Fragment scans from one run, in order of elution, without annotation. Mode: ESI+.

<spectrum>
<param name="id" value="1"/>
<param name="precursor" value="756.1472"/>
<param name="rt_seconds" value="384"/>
<mz>184.0734 185.0794 364.2499 550.4875 572.4650 572.4885 573.4760 600.5096 695.4556 696.4380 696.4764 697.4681 721.4537 731.5883 732.5506 733.5422 734.5652 735.5464 753.5992 754.1205 754.5196 754.5565</mz>
<int>100 4 7 10 15 5 24 12 35 10 11 22 6 7 11 4 6 10 16 8 13 7</int>
</spectrum>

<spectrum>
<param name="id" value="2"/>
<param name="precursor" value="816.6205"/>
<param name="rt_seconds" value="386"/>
<mz>184.0736 675.5324 758.5675</mz>
<int>5 100 38</int>
</spectrum>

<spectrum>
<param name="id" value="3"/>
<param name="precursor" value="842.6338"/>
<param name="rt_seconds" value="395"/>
<mz>184.0733 657.5762 701.5467 784.5817</mz>
<int>11 5 16 100</int>
</spectrum>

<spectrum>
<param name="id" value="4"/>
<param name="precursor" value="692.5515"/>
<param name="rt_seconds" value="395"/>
<mz>184.0728 551.5015 577.5193 692.5499</mz>
<int>20 45 22 100</int>
</spectrum>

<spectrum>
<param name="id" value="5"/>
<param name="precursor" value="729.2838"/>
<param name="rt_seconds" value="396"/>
<mz>184.0717 264.2646 265.2614 282.2830 367.2775 548.5398 549.5436 587.5331 588.5291 670.4310 706.5151 711.5856</mz>
<int>100 9 9 10 5 6 33 10 10 45 7 57</int>
</spectrum>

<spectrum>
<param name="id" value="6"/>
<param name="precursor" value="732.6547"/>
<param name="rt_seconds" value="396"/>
<mz>125.0004 184.0732 185.0758 714.5961 730.2667</mz>
<int>6 100 35 11 6</int>
</spectrum>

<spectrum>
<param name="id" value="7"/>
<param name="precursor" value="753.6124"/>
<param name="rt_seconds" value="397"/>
<mz>570.5187 610.5267 611.5297 612.5307 694.5114</mz>
<int>58 7 6 33 100</int>
</spectrum>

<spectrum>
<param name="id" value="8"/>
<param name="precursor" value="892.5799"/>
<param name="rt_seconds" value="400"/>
<mz>184.0738 751.5632 832.5371 834.5964 892.5817</mz>
<int>5 71 6 62 100</int>
</spectrum>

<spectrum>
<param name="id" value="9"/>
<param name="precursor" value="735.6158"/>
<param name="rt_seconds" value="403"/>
<mz>86.0982 125.0003 184.0732 184.8572 184.9626 185.0754 497.3423 733.2278</mz>
<int>5 12 100 5 6 43 6 18</int>
</spectrum>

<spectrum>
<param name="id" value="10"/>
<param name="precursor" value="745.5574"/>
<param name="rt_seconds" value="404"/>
<mz>184.0727 478.3295 551.4967 573.4814 604.5367 697.4736 734.5684 735.5672</mz>
<int>30 6 6 9 15 16 100 6</int>
</spectrum>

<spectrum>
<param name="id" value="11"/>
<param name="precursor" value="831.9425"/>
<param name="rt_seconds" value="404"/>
<mz>124.9978 184.0730 185.0736 281.0675 478.3355 734.5661 744.5783 760.6061 773.5744 788.4485 810.5720 810.6035 811.5745 811.6097 812.5897 812.6168</mz>
<int>6 100 10 14 17 28 7 28 7 21 22 96 29 51 31 12</int>
</spectrum>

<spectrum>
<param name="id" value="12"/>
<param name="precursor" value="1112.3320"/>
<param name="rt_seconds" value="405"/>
<mz>184.0744 697.4696 734.5671 756.5443 757.5264 1112.3389</mz>
<int>6 8 100 97 4 70</int>
</spectrum>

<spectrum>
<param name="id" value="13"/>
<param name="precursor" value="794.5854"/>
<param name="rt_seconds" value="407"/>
<mz>651.5333 652.5367 653.5397</mz>
<int>10 18 100</int>
</spectrum>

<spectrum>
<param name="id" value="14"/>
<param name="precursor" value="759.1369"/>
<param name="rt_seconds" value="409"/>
<mz>184.0733 185.0771 578.5220 697.4821 724.4735 734.5695 735.5664 756.5367 756.5753 757.5463</mz>
<int>100 8 4 4 5 18 6 20 7 18</int>
</spectrum>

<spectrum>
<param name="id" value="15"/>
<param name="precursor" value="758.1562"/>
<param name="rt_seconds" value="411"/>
<mz>184.0729 577.5134</mz>
<int>100 5</int>
</spectrum>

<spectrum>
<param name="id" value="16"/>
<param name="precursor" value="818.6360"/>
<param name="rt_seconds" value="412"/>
<mz>184.0730 633.5745 677.5469 760.5811</mz>
<int>15 15 92 100</int>
</spectrum>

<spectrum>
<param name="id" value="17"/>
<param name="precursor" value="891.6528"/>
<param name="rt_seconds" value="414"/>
<mz>184.0727 367.1891 651.5316 760.5826 788.4595 792.5507 830.4988 831.4982</mz>
<int>6 6 73 45 22 100 4 70</int>
</spectrum>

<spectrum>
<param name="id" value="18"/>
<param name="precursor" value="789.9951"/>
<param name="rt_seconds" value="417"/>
<mz>124.9989 184.0730 185.0762 186.0775 605.5486 627.5303 649.5174 651.5267 747.4882 787.0748</mz>
<int>4 100 35 22 13 4 21 4 8 4</int>
</spectrum>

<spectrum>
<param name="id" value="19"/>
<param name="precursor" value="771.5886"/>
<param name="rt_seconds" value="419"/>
<mz>342.3079 343.3117 628.5351 629.5397 630.5429</mz>
<int>5 5 23 22 100</int>
</spectrum>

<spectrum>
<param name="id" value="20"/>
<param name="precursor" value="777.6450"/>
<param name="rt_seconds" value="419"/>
<mz>184.0731 294.3154 307.3000 364.2605 365.2658 385.2730 386.2767 392.2924 393.2955 413.3037 414.3050 508.2762 509.2870 627.5334 636.5404 759.5491</mz>
<int>23 4 4 7 5 79 100 49 38 11 14 5 6 4 59 7</int>
</spectrum>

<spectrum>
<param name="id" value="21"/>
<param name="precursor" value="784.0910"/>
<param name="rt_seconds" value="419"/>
<mz>146.9795 184.0723 185.0800 505.3450 527.3352 573.4687 578.5189 600.5023 601.4890 627.5246 724.4915 725.4842 734.5613 735.5640 756.5452 756.5732 757.5525 758.5456 760.5637 764.4988 773.5099 782.5768</mz>
<int>6 100 6 8 5 6 10 32 7 9 30 9 15 10 7 13 19 7 5 4 5 22</int>
</spectrum>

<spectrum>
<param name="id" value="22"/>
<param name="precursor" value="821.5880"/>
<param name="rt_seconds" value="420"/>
<mz>184.0736 185.0758 649.5165 651.5325 652.5378 678.5531 679.5643 680.5692 734.5691 762.5916 763.5601 763.5892 773.5137 786.5800 788.5963 808.5895 810.5773 810.6021 821.5854</mz>
<int>13 2 2 3 14 2 3 27 35 2 2 9 3 4 2 3 4 12 100</int>
</spectrum>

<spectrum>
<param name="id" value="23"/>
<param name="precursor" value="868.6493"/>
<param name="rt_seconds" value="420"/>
<mz>184.0726 810.5965 868.6450</mz>
<int>10 100 22</int>
</spectrum>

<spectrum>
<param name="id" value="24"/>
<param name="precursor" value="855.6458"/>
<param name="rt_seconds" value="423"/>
<mz>184.0736 341.3080 627.5348 628.5281 768.5538 810.6004</mz>
<int>24 7 92 6 100 8</int>
</spectrum>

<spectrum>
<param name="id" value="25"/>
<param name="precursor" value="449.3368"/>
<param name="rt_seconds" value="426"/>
<mz>59.0626 414.2878 449.3388</mz>
<int>69 3 100</int>
</spectrum>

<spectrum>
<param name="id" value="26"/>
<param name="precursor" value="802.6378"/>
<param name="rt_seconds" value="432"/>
<mz>184.0730 385.2723 418.3080 661.5544 744.5878</mz>
<int>15 18 10 6 100</int>
</spectrum>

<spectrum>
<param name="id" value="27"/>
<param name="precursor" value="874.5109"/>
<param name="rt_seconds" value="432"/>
<mz>367.1945 689.6471 771.4562 787.6078 814.4974</mz>
<int>6 6 4 14 100</int>
</spectrum>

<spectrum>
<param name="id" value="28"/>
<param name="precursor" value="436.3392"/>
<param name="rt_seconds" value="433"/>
<mz>149.0242 167.0335 261.1423 279.1578 365.3195 391.2874 419.3139 419.3551 436.3446</mz>
<int>72 10 4 11 4 66 7 4 100</int>
</spectrum>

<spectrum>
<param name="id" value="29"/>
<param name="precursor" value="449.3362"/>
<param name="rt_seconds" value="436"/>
<mz>59.0634 449.3377</mz>
<int>63 100</int>
</spectrum>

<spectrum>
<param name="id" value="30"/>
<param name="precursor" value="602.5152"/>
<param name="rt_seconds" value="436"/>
<mz>88.1129 212.1145 463.4379 507.1567 528.4759 529.4756 529.4908 585.4487 602.5195</mz>
<int>50 3 4 4 2 5 7 3 100</int>
</spectrum>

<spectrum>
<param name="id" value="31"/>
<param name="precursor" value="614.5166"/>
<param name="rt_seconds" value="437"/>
<mz>83.0838 100.1122 266.2841 266.9932 281.0118 281.0351 295.0388 309.0446 309.0870 348.2939 489.0458 532.5385 549.3174 550.5589 551.3000 563.3421 578.5197 579.3729 596.5436 597.3813 614.5219</mz>
<int>1 20 1 2 3 1 2 1 2 2 2 2 2 15 1 4 2 8 6 1 100</int>
</spectrum>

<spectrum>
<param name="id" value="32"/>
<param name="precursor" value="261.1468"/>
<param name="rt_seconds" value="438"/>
<mz>98.9763 99.0139 99.9810 140.0018 141.0073 158.9938 159.0336 160.0063 160.0387 200.0618 201.0692 220.0947 226.1707</mz>
<int>100 13 49 37 6 28 43 8 22 4 13 23 19</int>
</spectrum>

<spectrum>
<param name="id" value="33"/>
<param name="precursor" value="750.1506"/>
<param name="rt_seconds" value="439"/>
<mz>88.1145 164.0107 184.0742 185.0781 186.0791 386.2667 390.2830 608.5627 609.5258 609.5554 707.5096 720.5334</mz>
<int>6 12 100 28 14 9 29 74 11 7 40 12</int>
</spectrum>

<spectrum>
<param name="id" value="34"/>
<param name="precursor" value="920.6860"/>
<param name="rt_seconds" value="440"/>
<mz>184.0728 735.6235 762.5927 789.6298 800.5597 860.5599 860.5853 862.6313 920.6818</mz>
<int>11 8 6 6 8 19 7 100 40</int>
</spectrum>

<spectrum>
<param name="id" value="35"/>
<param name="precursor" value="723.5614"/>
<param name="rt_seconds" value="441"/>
<mz>579.5333 580.5349 581.5412 582.5435 723.5618</mz>
<int>5 25 21 100 73</int>
</spectrum>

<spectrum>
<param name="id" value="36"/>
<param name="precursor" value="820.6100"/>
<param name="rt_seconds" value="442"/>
<mz>184.0733 679.5640 762.5980</mz>
<int>14 14 100</int>
</spectrum>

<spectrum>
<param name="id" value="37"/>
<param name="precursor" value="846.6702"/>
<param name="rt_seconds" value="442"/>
<mz>184.0733 661.6093 763.6002 788.6146</mz>
<int>12 47 8 100</int>
</spectrum>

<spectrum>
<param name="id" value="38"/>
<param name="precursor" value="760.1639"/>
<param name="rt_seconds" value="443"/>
<mz>184.0731</mz>
<int>100</int>
</spectrum>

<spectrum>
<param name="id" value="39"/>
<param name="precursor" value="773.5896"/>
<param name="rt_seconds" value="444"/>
<mz>184.0724 601.5105 605.5436 631.5629 632.5640 725.5080 762.5924 763.6015 773.5996</mz>
<int>17 4 3 3 43 7 63 4 100</int>
</spectrum>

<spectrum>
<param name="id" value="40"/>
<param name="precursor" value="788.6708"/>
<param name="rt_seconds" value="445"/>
<mz>86.0977 124.9999 184.0723 184.8573 184.9620 185.0652 185.1671 524.3687 786.0971</mz>
<int>4 11 100 6 5 5 5 8 22</int>
</spectrum>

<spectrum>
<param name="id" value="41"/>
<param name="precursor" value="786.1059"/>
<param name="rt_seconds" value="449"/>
<mz>184.0730 602.5157 726.5058 762.5933 763.6019 764.6058 784.5775</mz>
<int>100 10 9 7 6 4 8</int>
</spectrum>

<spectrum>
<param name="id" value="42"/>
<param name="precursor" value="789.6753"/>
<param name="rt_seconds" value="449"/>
<mz>124.9997 184.0725 184.9611 185.0749 525.3715 787.0975</mz>
<int>10 100 5 38 5 19</int>
</spectrum>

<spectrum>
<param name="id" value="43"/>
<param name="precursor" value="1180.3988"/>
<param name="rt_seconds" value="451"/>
<mz>184.0730 627.5298 751.5173 762.5914 763.6112 784.5797 785.5913 788.6117 789.6157 810.5954 811.5949 812.6008 1180.3904</mz>
<int>10 6 7 38 4 33 4 88 12 91 12 6 100</int>
</spectrum>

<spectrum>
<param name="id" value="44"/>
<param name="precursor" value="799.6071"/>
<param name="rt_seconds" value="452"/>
<mz>184.0731 627.5317 658.5786 751.5258 788.6144 789.6172 799.6016</mz>
<int>22 11 7 16 100 9 36</int>
</spectrum>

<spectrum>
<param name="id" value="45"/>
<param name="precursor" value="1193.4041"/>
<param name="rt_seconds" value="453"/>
<mz>184.0712 784.5863 785.5679 788.6142 810.5947 811.5980 1193.4037</mz>
<int>6 4 4 75 100 13 100</int>
</spectrum>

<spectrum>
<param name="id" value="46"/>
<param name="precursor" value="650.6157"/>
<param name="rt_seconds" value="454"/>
<mz>59.0633 133.1049 184.0691 262.2507 393.2333 413.2614 563.4150 574.5608 615.5630 632.6035 633.4894 650.6169</mz>
<int>10 1 2 3 1 1 3 2 1 2 1 100</int>
</spectrum>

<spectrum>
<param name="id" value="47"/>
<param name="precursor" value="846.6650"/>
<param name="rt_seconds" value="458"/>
<mz>184.0739 661.6129 788.6163 846.6670</mz>
<int>11 5 100 22</int>
</spectrum>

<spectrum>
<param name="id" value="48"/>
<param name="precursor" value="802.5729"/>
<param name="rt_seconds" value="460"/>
<mz>164.0076 184.0733 265.2715 491.2516 603.5856 604.5945 621.5986 622.6003 639.5677 640.6139 661.5524 679.5545 687.6238 742.5027 744.5773 759.5267 784.6497 802.5695</mz>
<int>1 1 1 1 1 3 1 3 1 1 3 1 1 3 1 13 14 100</int>
</spectrum>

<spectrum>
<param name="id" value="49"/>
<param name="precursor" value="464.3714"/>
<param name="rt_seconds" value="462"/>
<mz>74.0993 88.1128 149.0259 207.0326 307.1628 321.2096 321.2333 341.0191 343.0179 363.2074 391.2843 413.7823 429.0864 431.0847 447.1122 447.3488</mz>
<int>100 7 12 9 7 40 5 24 22 10 6 12 6 13 22 4</int>
</spectrum>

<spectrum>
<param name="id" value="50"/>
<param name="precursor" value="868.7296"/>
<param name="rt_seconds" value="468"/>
<mz>59.0638 264.2677 612.6083 630.6163 648.6293 683.5967 751.5199 781.5933 783.5721 792.6675 810.5967 810.6772 868.7328</mz>
<int>2 2 2 7 1 1 1 1 2 19 10 4 100</int>
</spectrum>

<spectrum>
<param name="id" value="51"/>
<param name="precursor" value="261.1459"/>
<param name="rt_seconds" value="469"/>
<mz>54.9926 71.9549 83.0015 98.9750 99.9802 102.1280 140.0033 141.0002 141.0052 141.0378 158.9923 159.0252 159.0351 160.0322 191.0891 200.0251 200.0601 201.0648 201.1055 219.0525 220.0888 244.1263</mz>
<int>5 16 6 100 44 7 39 17 11 14 6 9 30 34 13 10 7 26 25 7 10 15</int>
</spectrum>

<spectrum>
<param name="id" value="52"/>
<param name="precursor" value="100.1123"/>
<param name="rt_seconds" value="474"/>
<mz>53.0437 55.0575 83.0875 100.1142</mz>
<int>5 100 71 91</int>
</spectrum>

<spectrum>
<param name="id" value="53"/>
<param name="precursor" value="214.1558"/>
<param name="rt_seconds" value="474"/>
<mz>59.0624 77.0442 84.0777 85.0413 102.0923 113.0345 113.0471 127.0863 129.0668 155.0779 172.0771 172.1035 172.1290 172.1452 172.9904 197.1257 214.1526</mz>
<int>3 10 4 18 4 24 5 36 3 15 8 10 15 6 10 80 100</int>
</spectrum>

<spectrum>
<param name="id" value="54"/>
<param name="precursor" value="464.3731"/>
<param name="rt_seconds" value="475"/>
<mz>74.0983 88.1138 100.1113 341.0097 343.0125 413.8247 431.0810 431.1031 447.1221 464.3682</mz>
<int>50 15 5 4 19 11 8 5 11 100</int>
</spectrum>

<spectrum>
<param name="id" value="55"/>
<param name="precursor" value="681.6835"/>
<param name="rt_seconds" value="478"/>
<mz>88.1137 496.2682 551.3206 552.3301 576.5698 594.5740 608.3887 664.4515 681.6871</mz>
<int>29 9 4 17 14 6 15 100 77</int>
</spectrum>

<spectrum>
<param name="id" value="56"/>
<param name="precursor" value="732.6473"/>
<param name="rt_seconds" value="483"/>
<mz>88.0778 88.1137 184.0736 313.2795 341.3015 420.3253 591.5694</mz>
<int>6 100 49 4 6 4 5</int>
</spectrum>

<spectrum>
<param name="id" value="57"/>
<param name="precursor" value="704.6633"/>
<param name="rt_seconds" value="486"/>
<mz>59.0638 184.0711 262.2456 313.2776 419.2576 610.5872 628.6004 646.6241 686.5776 704.6632</mz>
<int>14 2 1 1 1 1 4 1 1 100</int>
</spectrum>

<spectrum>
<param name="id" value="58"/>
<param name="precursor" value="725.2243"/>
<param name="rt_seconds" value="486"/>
<mz>59.0632 88.1173 335.1207 335.1436 725.2254</mz>
<int>10 6 38 19 100</int>
</spectrum>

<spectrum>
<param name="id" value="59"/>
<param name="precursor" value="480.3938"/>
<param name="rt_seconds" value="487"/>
<mz>88.1133 89.1176 372.9745 480.3966</mz>
<int>100 41 13 96</int>
</spectrum>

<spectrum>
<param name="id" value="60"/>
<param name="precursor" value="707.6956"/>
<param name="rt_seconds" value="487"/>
<mz>59.0643 88.1155 184.0742 262.2544 317.2090 385.3233 413.2590 566.5488 566.5733 590.5927 602.5817 602.6033 630.5281 705.2823 707.6955</mz>
<int>11 36 50 6 11 7 7 9 20 8 5 8 6 12 100</int>
</spectrum>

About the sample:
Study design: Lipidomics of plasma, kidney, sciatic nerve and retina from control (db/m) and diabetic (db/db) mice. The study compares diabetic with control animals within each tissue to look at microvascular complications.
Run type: pooled QC
Project: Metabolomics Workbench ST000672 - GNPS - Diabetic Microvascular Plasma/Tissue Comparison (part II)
